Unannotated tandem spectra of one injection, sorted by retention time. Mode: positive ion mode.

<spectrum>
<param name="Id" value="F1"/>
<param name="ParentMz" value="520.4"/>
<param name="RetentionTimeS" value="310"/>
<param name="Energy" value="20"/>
<mzs>104.1 105.1 184.1 185.1 502.3 504.4 506.4 520.3</mzs>
<intensities>84 4 100 3 4 3 3 62</intensities>
</spectrum>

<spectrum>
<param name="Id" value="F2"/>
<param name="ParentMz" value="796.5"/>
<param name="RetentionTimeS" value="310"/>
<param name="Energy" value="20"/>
<mzs>87.0 87.1 89.1 101.1 101.1 103.1 117.1 133.1 147.1 177.1 191.1 496.3 497.4 498.4</mzs>
<intensities>5 4 24 6 5 12 5 26 10 6 7 100 24 5</intensities>
</spectrum>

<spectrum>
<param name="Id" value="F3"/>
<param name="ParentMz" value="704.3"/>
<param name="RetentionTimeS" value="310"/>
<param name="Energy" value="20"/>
<mzs>87.0 87.1 89.1 101.1 101.1 103.1 117.1 133.1 147.1 177.1 184.1 191.1 518.3 704.6</mzs>
<intensities>9 13 68 11 10 23 12 45 32 18 100 22 16 24</intensities>
</spectrum>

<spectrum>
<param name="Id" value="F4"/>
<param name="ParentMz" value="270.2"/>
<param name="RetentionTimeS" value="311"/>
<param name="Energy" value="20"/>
<mzs>89.1 103.0 253.1</mzs>
<intensities>39 100 55</intensities>
</spectrum>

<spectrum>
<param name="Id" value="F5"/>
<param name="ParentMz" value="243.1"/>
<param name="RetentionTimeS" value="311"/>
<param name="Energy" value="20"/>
<mzs>84.0 86.1 132.1 197.1</mzs>
<intensities>100 100 74 20</intensities>
</spectrum>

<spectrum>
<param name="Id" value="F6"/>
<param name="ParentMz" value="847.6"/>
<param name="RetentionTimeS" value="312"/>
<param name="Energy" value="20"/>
<mzs>87.1 89.1 103.1 117.1 131.1 133.1 145.1 147.1 161.1 191.1 205.2 496.3 497.4 847.6</mzs>
<intensities>27 100 60 27 23 78 22 39 30 30 24 89 22 22</intensities>
</spectrum>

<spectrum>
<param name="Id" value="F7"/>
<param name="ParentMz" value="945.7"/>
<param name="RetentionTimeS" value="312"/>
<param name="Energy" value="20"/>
<mzs>89.1 496.3 497.4 498.4</mzs>
<intensities>4 100 27 5</intensities>
</spectrum>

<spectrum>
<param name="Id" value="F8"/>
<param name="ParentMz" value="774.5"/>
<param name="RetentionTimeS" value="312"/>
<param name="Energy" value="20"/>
<mzs>73.1 87.1 89.1 101.1 103.1 129.1 133.1 145.1 147.1 161.1 177.1 191.1 205.1 756.6</mzs>
<intensities>17 34 100 18 49 24 63 23 43 16 42 42 16 17</intensities>
</spectrum>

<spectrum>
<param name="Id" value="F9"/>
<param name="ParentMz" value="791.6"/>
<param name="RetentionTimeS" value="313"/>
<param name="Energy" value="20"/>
<mzs>87.1 89.1 101.1 101.1 103.1 117.1 129.1 131.1 133.1 147.1 177.1 191.1 235.2 496.3</mzs>
<intensities>32 100 15 18 45 14 14 13 78 46 31 23 16 92</intensities>
</spectrum>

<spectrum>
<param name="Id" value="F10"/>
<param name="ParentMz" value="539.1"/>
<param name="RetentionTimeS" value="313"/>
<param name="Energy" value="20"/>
<mzs>104.1 184.1 539.1</mzs>
<intensities>4 7 100</intensities>
</spectrum>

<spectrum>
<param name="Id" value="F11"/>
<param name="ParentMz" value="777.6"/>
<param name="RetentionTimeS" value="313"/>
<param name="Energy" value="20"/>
<mzs>87.0 89.1 101.1 103.1 115.1 117.1 131.1 133.1 145.1 147.1 177.1 191.1 496.3 777.5</mzs>
<intensities>19 100 24 42 21 19 15 81 18 45 37 23 24 15</intensities>
</spectrum>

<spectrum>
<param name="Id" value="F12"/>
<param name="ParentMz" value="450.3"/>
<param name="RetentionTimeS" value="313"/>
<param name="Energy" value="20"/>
<mzs>95.1 99.0 155.0 173.0 263.2 337.3 338.3 339.3 339.3 414.3 415.3 417.2 418.3 432.3</mzs>
<intensities>16 12 38 14 34 100 21 17 12 78 30 43 13 20</intensities>
</spectrum>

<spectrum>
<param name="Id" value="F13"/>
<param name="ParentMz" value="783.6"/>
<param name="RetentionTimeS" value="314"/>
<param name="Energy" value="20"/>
<mzs>87.1 89.1 101.1 101.1 103.1 133.1 145.1 147.1 177.1 184.1 191.1 205.2 496.3 783.6</mzs>
<intensities>27 100 19 16 45 67 18 47 25 81 28 15 20 34</intensities>
</spectrum>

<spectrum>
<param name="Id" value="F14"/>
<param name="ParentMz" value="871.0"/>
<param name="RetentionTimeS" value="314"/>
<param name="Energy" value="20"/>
<mzs>87.1 89.1 101.1 103.1 115.1 133.1 147.1 177.1 191.1 205.1 496.3 497.4 524.4</mzs>
<intensities>29 94 25 66 25 100 50 32 34 32 90 27 29</intensities>
</spectrum>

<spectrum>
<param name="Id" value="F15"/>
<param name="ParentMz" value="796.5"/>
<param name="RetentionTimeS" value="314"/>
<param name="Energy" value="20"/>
<mzs>89.1 103.1 133.1 147.1 177.1 184.1 191.1 496.3 497.4 794.2 794.6 794.7 794.9 796.6</mzs>
<intensities>16 11 13 8 4 7 6 100 23 4 7 6 4 5</intensities>
</spectrum>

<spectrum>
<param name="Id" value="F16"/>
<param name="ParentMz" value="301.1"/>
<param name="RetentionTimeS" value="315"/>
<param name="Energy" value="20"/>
<mzs>113.1 255.1 301.1</mzs>
<intensities>69 100 69</intensities>
</spectrum>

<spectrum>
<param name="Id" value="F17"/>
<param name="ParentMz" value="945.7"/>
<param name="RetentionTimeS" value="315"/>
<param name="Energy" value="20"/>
<mzs>89.1 496.3 497.4 498.4</mzs>
<intensities>3 100 26 4</intensities>
</spectrum>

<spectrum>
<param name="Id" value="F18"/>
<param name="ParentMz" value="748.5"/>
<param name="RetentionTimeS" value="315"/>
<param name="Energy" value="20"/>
<mzs>73.0 73.1 87.0 89.1 101.1 101.1 103.1 117.1 133.1 145.1 147.1 177.1 191.1 301.1</mzs>
<intensities>13 13 18 100 15 13 46 13 61 14 28 23 22 17</intensities>
</spectrum>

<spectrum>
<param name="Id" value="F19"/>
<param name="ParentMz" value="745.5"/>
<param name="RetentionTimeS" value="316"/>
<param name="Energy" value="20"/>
<mzs>87.0 87.1 89.1 101.1 101.1 103.1 131.1 133.1 145.1 147.1 177.1 191.1 205.2 249.2</mzs>
<intensities>16 15 100 20 14 69 15 74 18 40 28 21 19 13</intensities>
</spectrum>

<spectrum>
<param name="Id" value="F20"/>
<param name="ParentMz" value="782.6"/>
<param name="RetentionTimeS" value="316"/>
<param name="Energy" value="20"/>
<mzs>87.0 87.1 89.1 101.1 101.1 103.1 133.1 145.1 147.1 177.1 184.1 191.1 496.3 782.6</mzs>
<intensities>19 25 100 23 21 59 85 19 48 21 81 24 19 80</intensities>
</spectrum>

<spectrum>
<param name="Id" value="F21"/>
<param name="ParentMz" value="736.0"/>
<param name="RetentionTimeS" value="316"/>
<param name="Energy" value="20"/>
<mzs>87.0 87.1 89.1 101.1 101.1 103.1 129.1 131.1 133.1 147.1 177.1 191.1 301.1 496.4</mzs>
<intensities>19 20 100 18 17 57 13 15 92 62 25 31 23 25</intensities>
</spectrum>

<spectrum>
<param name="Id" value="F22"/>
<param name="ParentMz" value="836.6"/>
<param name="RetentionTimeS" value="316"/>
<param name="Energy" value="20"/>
<mzs>87.0 87.1 89.1 101.1 103.1 117.1 133.1 147.1 177.1 191.1 205.1 496.3 520.3 524.4</mzs>
<intensities>22 23 100 22 53 18 53 56 24 24 19 19 26 19</intensities>
</spectrum>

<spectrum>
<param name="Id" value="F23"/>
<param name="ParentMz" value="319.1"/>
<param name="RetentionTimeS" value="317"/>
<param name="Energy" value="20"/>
<mzs>241.1 255.1 256.1 283.1 301.1 302.1 303.1</mzs>
<intensities>69 86 58 100 100 87 25</intensities>
</spectrum>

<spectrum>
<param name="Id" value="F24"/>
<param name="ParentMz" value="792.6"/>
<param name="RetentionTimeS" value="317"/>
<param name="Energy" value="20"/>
<mzs>73.0 87.0 89.1 101.1 103.1 117.1 133.1 147.1 161.1 177.1 191.1 235.2 496.3 497.4</mzs>
<intensities>7 8 37 7 16 6 28 15 7 10 12 6 100 12</intensities>
</spectrum>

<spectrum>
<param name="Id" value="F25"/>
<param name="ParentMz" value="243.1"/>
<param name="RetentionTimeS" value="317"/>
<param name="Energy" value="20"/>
<mzs>84.0 85.1 86.1 129.1 132.1 133.1 197.1 243.1</mzs>
<intensities>100 7 100 5 81 6 31 8</intensities>
</spectrum>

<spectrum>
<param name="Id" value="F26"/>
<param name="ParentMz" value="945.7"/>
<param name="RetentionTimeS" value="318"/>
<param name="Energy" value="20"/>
<mzs>496.3 497.4 498.4 945.7</mzs>
<intensities>100 28 5 4</intensities>
</spectrum>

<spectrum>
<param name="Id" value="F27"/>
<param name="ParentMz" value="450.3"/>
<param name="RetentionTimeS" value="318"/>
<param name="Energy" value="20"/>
<mzs>95.1 109.1 155.0 173.0 245.2 263.2 337.3 338.3 339.3 414.3 415.3 417.2 432.3 433.3</mzs>
<intensities>9 10 23 12 8 19 54 9 15 100 29 30 34 13</intensities>
</spectrum>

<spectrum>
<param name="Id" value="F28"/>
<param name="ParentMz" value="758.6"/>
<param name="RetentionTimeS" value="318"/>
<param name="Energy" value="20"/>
<mzs>87.0 89.1 101.1 103.1 117.1 131.1 133.1 145.1 147.1 177.1 184.1 191.1 205.1 758.6</mzs>
<intensities>7 41 7 25 7 7 36 8 19 14 78 11 6 100</intensities>
</spectrum>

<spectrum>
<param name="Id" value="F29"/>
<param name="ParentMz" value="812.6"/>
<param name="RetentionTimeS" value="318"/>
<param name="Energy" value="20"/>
<mzs>87.0 87.1 89.1 101.1 103.1 133.1 145.1 147.1 177.1 184.1 191.1 496.3 497.4 810.6</mzs>
<intensities>6 7 33 6 13 21 6 13 7 9 9 100 29 13</intensities>
</spectrum>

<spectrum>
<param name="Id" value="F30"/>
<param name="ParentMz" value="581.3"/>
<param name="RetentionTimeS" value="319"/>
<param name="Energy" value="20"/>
<mzs>253.1 295.1 297.1 537.3 566.3 581.2</mzs>
<intensities>14 56 47 13 22 100</intensities>
</spectrum>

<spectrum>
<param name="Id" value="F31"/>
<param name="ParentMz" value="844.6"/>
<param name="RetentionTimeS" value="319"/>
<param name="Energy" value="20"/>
<mzs>73.1 87.1 89.1 101.1 103.1 133.1 145.1 147.1 177.1 191.1 496.3 524.4 525.4 844.8</mzs>
<intensities>20 22 100 34 70 71 20 35 29 33 64 73 28 21</intensities>
</spectrum>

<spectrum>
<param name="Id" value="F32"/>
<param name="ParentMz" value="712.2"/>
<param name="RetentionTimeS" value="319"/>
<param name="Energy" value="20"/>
<mzs>73.0 87.0 87.1 89.1 101.1 103.1 117.1 133.1 145.1 147.1 177.1 191.1 205.1 301.1</mzs>
<intensities>13 15 16 100 24 58 12 71 15 40 25 25 15 24</intensities>
</spectrum>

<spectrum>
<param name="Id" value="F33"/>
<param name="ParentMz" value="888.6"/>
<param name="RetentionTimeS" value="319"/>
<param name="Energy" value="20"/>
<mzs>87.1 89.1 101.1 103.1 115.1 133.1 147.1 159.1 177.1 191.1 496.3</mzs>
<intensities>24 100 19 33 18 64 49 21 25 30 46</intensities>
</spectrum>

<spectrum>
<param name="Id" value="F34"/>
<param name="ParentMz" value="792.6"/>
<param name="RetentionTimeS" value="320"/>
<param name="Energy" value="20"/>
<mzs>87.0 87.1 89.1 101.1 103.1 133.1 147.1 177.1 184.1 191.1 205.2 496.3 497.3 792.6</mzs>
<intensities>5 5 32 6 16 21 12 9 5 7 5 100 13 7</intensities>
</spectrum>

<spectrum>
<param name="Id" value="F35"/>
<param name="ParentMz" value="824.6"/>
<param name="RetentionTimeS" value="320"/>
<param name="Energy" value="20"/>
<mzs>73.1 87.1 89.1 103.1 133.1 147.1 177.1 191.1 496.3 522.4 524.4 525.4 583.3 822.6</mzs>
<intensities>16 19 64 39 52 34 25 16 20 34 100 40 52 19</intensities>
</spectrum>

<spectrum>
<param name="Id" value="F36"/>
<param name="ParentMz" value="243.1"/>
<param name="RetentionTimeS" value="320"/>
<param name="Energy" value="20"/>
<mzs>84.0 85.1 86.1 87.1 129.1 132.1 133.1 197.1 198.1 243.1</mzs>
<intensities>92 4 100 4 4 65 5 25 4 10</intensities>
</spectrum>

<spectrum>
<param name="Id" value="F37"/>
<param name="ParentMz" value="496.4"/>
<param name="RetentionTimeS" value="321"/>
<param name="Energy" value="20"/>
<mzs>86.1 104.1 105.1 184.1 185.1 478.3 496.3</mzs>
<intensities>3 63 3 100 5 6 93</intensities>
</spectrum>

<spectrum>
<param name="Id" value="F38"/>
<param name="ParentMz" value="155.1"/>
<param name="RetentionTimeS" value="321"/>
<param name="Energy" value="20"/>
<mzs>95.1</mzs>
<intensities>100</intensities>
</spectrum>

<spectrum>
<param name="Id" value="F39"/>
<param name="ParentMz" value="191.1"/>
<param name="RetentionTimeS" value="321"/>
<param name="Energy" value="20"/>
<mzs>67.1 71.1 93.1 95.1 109.1 119.1 137.1 144.1 155.1</mzs>
<intensities>21 15 23 100 24 20 52 11 28</intensities>
</spectrum>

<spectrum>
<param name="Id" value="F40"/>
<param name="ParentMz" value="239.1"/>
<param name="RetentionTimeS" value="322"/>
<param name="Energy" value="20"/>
<mzs>84.0 179.1 193.1</mzs>
<intensities>76 63 100</intensities>
</spectrum>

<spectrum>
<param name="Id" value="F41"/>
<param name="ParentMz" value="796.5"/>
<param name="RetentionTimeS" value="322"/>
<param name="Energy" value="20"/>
<mzs>87.0 87.1 89.1 103.1 133.1 147.1 159.1 177.1 184.1 191.1 205.1 496.3 497.4 498.4</mzs>
<intensities>5 4 17 10 13 8 4 5 4 5 3 100 27 4</intensities>
</spectrum>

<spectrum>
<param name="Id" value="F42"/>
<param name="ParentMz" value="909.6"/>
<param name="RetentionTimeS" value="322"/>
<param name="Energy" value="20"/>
<mzs>87.0 87.1 89.1 101.1 103.1 117.1 131.1 133.1 147.1 177.1 191.1 496.3 497.4 498.4</mzs>
<intensities>6 6 18 6 12 5 6 18 12 6 5 100 40 7</intensities>
</spectrum>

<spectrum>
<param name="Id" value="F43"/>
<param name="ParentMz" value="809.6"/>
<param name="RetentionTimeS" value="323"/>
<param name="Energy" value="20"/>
<mzs>87.1 89.1 101.1 103.1 133.1 147.1 177.1 184.1 191.1 496.3 806.6 807.6 809.6 809.6</mzs>
<intensities>13 64 14 34 49 19 21 46 16 100 20 22 16 14</intensities>
</spectrum>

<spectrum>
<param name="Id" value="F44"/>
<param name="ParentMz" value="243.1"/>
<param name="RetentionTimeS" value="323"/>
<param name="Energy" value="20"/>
<mzs>84.0 85.1 86.1 87.1 129.1 132.1 133.1 197.1 198.1 243.1</mzs>
<intensities>100 4 100 6 3 68 5 31 3 10</intensities>
</spectrum>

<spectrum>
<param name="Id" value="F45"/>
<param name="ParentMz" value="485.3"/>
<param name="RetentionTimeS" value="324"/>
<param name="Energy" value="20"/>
<mzs>86.1 104.1 132.1 184.1 197.1 243.1 244.1 482.4 483.3 483.4 485.3</mzs>
<intensities>5 19 18 4 22 100 11 6 7 15 3</intensities>
</spectrum>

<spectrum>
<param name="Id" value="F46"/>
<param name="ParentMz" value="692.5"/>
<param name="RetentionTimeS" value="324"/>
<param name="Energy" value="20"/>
<mzs>87.0 89.1 101.1 103.1 133.1 147.1 177.1 191.1 414.3 415.3 432.3 450.3 451.3 692.5</mzs>
<intensities>18 100 14 45 68 34 24 23 98 28 60 74 18 30</intensities>
</spectrum>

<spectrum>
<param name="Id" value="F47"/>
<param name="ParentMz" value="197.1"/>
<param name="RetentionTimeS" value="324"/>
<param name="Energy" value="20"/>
<mzs>84.0 103.0</mzs>
<intensities>100 88</intensities>
</spectrum>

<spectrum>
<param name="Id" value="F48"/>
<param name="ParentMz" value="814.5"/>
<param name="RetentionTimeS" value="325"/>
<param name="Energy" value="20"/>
<mzs>87.1 89.1 101.1 103.1 133.1 147.1 177.1 184.1 191.1 496.3 497.4 498.4 811.6 812.6</mzs>
<intensities>7 21 4 12 16 12 6 6 6 100 28 5 5 6</intensities>
</spectrum>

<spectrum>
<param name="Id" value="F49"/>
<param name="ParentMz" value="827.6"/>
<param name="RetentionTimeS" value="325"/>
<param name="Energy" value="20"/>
<mzs>87.0 87.1 89.1 101.1 103.1 133.1 147.1 177.1 191.1 496.3 524.4 525.4 583.3 584.3</mzs>
<intensities>24 17 77 17 40 63 43 19 18 27 59 33 100 33</intensities>
</spectrum>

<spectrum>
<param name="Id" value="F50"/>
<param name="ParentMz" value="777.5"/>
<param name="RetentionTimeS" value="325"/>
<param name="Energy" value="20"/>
<mzs>87.0 87.1 89.1 101.1 103.1 133.1 147.1 159.1 177.1 184.1 191.1 496.3 775.6 777.6</mzs>
<intensities>20 18 100 15 52 74 40 17 32 24 24 15 15 15</intensities>
</spectrum>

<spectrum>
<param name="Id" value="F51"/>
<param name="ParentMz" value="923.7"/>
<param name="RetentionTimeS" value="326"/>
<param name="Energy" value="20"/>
<mzs>87.1 89.1 101.1 103.1 117.1 133.1 147.1 496.3 921.0</mzs>
<intensities>45 100 34 50 38 89 84 65 31</intensities>
</spectrum>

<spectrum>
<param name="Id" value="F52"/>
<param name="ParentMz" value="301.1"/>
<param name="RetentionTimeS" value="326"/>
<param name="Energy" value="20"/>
<mzs>84.0 86.1 132.1 197.1 243.1 255.1</mzs>
<intensities>53 96 62 48 100 48</intensities>
</spectrum>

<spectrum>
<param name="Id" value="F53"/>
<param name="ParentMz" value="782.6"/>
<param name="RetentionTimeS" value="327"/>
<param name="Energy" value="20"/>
<mzs>87.0 87.1 89.1 101.1 101.1 103.1 133.1 147.1 161.1 177.1 184.1 191.1 780.6 782.6</mzs>
<intensities>11 12 54 13 9 30 45 25 11 16 93 16 16 100</intensities>
</spectrum>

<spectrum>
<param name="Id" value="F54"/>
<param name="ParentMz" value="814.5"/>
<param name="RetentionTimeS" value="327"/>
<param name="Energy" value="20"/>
<mzs>87.0 87.1 89.1 101.1 103.1 133.1 147.1 177.1 184.1 191.1 496.3 497.4 498.4 812.6</mzs>
<intensities>6 6 20 5 16 20 9 5 10 8 100 29 7 6</intensities>
</spectrum>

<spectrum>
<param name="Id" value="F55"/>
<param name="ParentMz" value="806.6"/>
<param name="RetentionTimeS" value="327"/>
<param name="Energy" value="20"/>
<mzs>87.0 89.1 101.1 103.1 129.1 133.1 147.1 177.1 184.1 191.1 496.3 497.4 804.5 806.6</mzs>
<intensities>16 80 22 48 17 54 48 18 59 19 100 32 14 79</intensities>
</spectrum>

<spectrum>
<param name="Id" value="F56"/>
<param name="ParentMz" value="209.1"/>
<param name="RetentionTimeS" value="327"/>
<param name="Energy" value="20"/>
<mzs>89.1</mzs>
<intensities>100</intensities>
</spectrum>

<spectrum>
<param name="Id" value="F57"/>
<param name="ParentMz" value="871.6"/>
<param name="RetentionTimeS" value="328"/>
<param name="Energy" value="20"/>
<mzs>87.1 89.1 101.1 103.1 117.1 131.1 133.1 147.1 161.1 177.1 191.1 205.1 496.3 868.6</mzs>
<intensities>31 100 20 47 20 21 58 40 20 39 24 20 31 20</intensities>
</spectrum>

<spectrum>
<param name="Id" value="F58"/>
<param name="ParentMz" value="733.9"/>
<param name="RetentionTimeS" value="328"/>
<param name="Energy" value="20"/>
<mzs>87.0 89.1 101.1 101.1 103.1 117.1 133.1 147.1 159.1 177.1 184.1 191.1 301.1 496.3</mzs>
<intensities>15 100 16 15 54 15 79 40 15 28 27 23 27 27</intensities>
</spectrum>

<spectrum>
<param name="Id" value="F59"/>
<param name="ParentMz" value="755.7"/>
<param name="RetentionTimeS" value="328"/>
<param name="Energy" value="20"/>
<mzs>87.0 87.1 89.1 101.1 103.1 117.1 129.1 133.1 145.1 147.1 161.1 177.1 184.1 191.1</mzs>
<intensities>8 9 48 9 19 7 6 34 10 22 7 18 100 11</intensities>
</spectrum>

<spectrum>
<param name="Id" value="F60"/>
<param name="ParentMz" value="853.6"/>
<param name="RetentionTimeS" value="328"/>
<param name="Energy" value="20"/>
<mzs>87.1 89.1 101.1 101.1 103.1 129.1 131.1 133.1 145.1 147.1 161.1 177.1 496.3 850.6</mzs>
<intensities>37 84 27 27 51 25 29 100 27 69 24 36 59 25</intensities>
</spectrum>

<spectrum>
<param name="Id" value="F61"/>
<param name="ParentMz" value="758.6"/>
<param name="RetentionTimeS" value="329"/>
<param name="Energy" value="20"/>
<mzs>89.1 103.1 117.1 133.1 147.1 177.1 184.1 185.1 191.1 756.0 756.5 758.2 758.4 758.6</mzs>
<intensities>11 6 3 14 7 6 73 4 5 3 4 3 4 100</intensities>
</spectrum>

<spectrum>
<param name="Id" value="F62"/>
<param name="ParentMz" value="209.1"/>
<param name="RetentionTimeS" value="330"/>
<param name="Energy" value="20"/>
<mzs>87.0</mzs>
<intensities>100</intensities>
</spectrum>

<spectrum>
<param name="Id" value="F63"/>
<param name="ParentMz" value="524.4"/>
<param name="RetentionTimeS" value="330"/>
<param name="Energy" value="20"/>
<mzs>86.1 104.1 105.1 184.1 185.1 506.4 522.4 524.4</mzs>
<intensities>3 67 4 96 5 5 38 100</intensities>
</spectrum>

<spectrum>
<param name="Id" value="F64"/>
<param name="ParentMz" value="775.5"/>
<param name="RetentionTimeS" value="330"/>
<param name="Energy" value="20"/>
<mzs>87.0 87.1 89.1 101.1 103.1 129.1 133.1 145.1 147.1 177.1 184.1 191.1 205.1 756.6</mzs>
<intensities>22 19 100 19 39 18 79 16 36 29 35 25 16 20</intensities>
</spectrum>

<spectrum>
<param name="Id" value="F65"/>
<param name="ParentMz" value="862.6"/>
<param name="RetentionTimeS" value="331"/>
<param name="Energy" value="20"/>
<mzs>87.1 89.1 101.1 103.1 117.1 133.1 145.1 147.1 159.1 177.1 191.1 205.1 862.2 862.6</mzs>
<intensities>23 100 18 37 18 77 18 34 15 28 23 19 14 20</intensities>
</spectrum>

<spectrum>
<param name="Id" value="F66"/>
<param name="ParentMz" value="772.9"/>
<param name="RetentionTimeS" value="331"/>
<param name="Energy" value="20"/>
<mzs>89.1 101.1 103.1 115.1 133.1 145.1 147.1 161.1 177.1 184.1 191.1 496.3 756.6 757.6</mzs>
<intensities>100 21 64 14 63 15 38 15 28 33 30 19 27 15</intensities>
</spectrum>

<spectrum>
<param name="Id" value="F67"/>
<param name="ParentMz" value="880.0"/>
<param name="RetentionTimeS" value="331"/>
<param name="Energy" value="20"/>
<mzs>87.1 89.1 101.1 103.1 117.1 131.1 133.1 145.1 147.1 161.1 177.1 191.1 877.6 879.8</mzs>
<intensities>28 100 25 56 20 25 92 26 59 21 31 37 23 23</intensities>
</spectrum>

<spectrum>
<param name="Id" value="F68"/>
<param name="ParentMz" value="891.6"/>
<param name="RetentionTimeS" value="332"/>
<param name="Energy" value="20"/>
<mzs>87.0 87.1 89.1 101.1 103.1 117.1 133.1 147.1 177.1 191.1 496.3 888.4 891.4 891.6</mzs>
<intensities>22 36 100 22 59 24 73 41 23 39 34 25 22 26</intensities>
</spectrum>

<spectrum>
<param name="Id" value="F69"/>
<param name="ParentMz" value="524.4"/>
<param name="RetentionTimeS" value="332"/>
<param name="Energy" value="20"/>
<mzs>104.1 105.1 184.1 185.1 506.4 522.4 524.4</mzs>
<intensities>52 3 100 6 4 23 85</intensities>
</spectrum>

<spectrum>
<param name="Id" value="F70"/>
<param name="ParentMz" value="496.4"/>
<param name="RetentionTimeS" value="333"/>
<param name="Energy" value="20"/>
<mzs>104.1 105.1 184.1 185.1 478.3 496.3</mzs>
<intensities>52 3 100 5 4 80</intensities>
</spectrum>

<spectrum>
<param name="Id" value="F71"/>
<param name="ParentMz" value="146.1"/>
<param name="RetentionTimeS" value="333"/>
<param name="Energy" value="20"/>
<mzs>86.1 87.0 100.1</mzs>
<intensities>100 8 10</intensities>
</spectrum>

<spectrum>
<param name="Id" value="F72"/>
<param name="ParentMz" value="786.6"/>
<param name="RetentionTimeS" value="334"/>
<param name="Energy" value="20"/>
<mzs>89.1 101.1 103.1 117.1 133.1 147.1 161.1 177.1 184.1 191.1 205.1 783.6 784.6 786.6</mzs>
<intensities>70 15 36 14 63 33 15 27 100 20 16 13 61 88</intensities>
</spectrum>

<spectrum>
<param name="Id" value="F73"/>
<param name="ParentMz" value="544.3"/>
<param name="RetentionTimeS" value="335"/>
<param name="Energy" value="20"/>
<mzs>86.1 104.1 105.1 184.1 185.1 526.3 542.3 544.3</mzs>
<intensities>2 54 2 69 3 5 3 100</intensities>
</spectrum>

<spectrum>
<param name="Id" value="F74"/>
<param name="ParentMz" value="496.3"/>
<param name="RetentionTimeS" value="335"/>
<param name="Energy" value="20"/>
<mzs>104.1 184.1 185.1 478.3 496.3</mzs>
<intensities>44 100 5 4 65</intensities>
</spectrum>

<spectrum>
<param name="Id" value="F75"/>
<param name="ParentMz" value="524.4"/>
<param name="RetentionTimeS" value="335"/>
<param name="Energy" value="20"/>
<mzs>104.1 184.1 185.1 506.4 522.4 524.4</mzs>
<intensities>54 100 5 4 28 84</intensities>
</spectrum>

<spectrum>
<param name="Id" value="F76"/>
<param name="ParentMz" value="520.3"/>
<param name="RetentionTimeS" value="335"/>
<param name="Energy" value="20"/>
<mzs>104.1 184.1 185.1 520.3</mzs>
<intensities>57 100 3 28</intensities>
</spectrum>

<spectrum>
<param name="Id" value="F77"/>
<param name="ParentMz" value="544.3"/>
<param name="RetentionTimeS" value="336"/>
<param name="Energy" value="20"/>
<mzs>86.1 104.1 105.1 184.1 185.1 526.3 542.3 544.3</mzs>
<intensities>4 56 2 68 4 3 3 100</intensities>
</spectrum>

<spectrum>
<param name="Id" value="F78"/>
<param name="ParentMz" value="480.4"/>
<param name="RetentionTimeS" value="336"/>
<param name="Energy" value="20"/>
<mzs>86.1 104.1 105.1 125.0 181.0 184.1 240.1 480.4</mzs>
<intensities>11 100 4 5 3 30 4 99</intensities>
</spectrum>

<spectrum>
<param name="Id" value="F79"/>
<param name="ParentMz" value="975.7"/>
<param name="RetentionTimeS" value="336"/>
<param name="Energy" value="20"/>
<mzs>104.1 480.4 481.4 482.3 482.4 496.3 497.4 973.7 975.7</mzs>
<intensities>3 7 3 5 9 22 6 3 100</intensities>
</spectrum>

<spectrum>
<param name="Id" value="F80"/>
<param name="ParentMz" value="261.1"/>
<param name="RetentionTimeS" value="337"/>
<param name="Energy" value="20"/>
<mzs>84.0 104.1 150.1 167.1 213.1</mzs>
<intensities>100 23 42 49 21</intensities>
</spectrum>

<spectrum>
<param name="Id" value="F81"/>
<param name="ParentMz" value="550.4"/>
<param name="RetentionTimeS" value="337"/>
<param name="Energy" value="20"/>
<mzs>104.1 184.1 185.1 496.3 547.4 548.4 550.4</mzs>
<intensities>65 86 8 35 15 100 79</intensities>
</spectrum>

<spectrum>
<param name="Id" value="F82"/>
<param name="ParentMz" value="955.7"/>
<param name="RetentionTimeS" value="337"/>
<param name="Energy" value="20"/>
<mzs>496.3 497.4 520.3 522.4 524.4</mzs>
<intensities>100 18 15 14 29</intensities>
</spectrum>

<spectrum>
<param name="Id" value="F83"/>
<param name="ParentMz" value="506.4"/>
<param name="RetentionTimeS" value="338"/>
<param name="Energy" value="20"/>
<mzs>86.1 104.1 184.1 506.4</mzs>
<intensities>5 100 34 17</intensities>
</spectrum>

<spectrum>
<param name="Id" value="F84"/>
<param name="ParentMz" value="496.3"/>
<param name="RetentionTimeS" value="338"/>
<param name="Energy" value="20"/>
<mzs>86.1 104.1 105.1 184.1 185.1 478.3 496.3</mzs>
<intensities>3 66 3 100 7 6 71</intensities>
</spectrum>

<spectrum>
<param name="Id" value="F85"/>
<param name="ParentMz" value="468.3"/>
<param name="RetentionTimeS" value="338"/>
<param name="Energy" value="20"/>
<mzs>86.1 104.1 105.1 184.1 185.1 285.3 294.3 450.3 466.3 468.3</mzs>
<intensities>3 46 2 60 3 2 2 4 8 100</intensities>
</spectrum>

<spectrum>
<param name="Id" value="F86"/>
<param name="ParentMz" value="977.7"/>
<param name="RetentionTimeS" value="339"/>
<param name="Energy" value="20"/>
<mzs>104.1 480.4 482.3 482.4 483.4 496.3 497.4 498.4 520.3 522.4 524.4 544.3 975.7 977.7</mzs>
<intensities>3 6 4 8 3 59 17 4 3 2 5 2 51 100</intensities>
</spectrum>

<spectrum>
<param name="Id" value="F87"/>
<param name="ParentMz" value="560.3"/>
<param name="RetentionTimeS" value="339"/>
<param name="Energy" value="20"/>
<mzs>104.1 184.1 524.3 542.3 543.3 544.3 545.3 546.4 560.3</mzs>
<intensities>56 57 4 100 32 38 11 6 37</intensities>
</spectrum>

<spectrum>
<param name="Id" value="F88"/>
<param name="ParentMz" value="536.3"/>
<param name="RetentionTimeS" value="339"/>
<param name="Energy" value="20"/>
<mzs>86.1 104.1 105.1 184.1 185.1 500.3 518.3 519.3 520.3 534.3 534.4 536.3 536.4</mzs>
<intensities>4 56 4 64 3 5 100 31 9 5 8 33 7</intensities>
</spectrum>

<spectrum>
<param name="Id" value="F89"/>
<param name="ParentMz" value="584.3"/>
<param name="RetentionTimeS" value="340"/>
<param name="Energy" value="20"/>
<mzs>104.1 184.1 185.1 357.3 524.4 566.3 567.3 568.3 569.4 570.4 584.3</mzs>
<intensities>62 68 9 9 13 100 33 45 18 8 70</intensities>
</spectrum>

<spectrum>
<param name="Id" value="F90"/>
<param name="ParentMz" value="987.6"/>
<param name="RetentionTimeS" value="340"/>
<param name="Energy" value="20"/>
<mzs>104.1 184.1 496.3 497.3 522.4 524.4 599.4 600.4 987.7</mzs>
<intensities>5 5 100 21 4 7 13 3 5</intensities>
</spectrum>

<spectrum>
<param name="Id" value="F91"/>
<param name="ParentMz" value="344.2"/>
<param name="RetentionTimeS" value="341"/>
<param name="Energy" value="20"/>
<mzs>120.1 240.2</mzs>
<intensities>44 100</intensities>
</spectrum>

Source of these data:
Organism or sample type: Homo sapiens
Acquired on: Bruker Impact II QqTOF
Preparation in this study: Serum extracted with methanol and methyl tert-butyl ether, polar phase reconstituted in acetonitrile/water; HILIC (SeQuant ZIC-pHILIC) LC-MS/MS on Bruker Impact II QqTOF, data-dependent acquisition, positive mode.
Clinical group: compensated NAFLD-related cirrhosis
Method: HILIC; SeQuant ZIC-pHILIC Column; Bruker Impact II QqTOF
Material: serum
Sample: chromatography: HILIC; SeQuant ZIC-pHILIC Column
Project: Cirrhosis-related metabolomics study
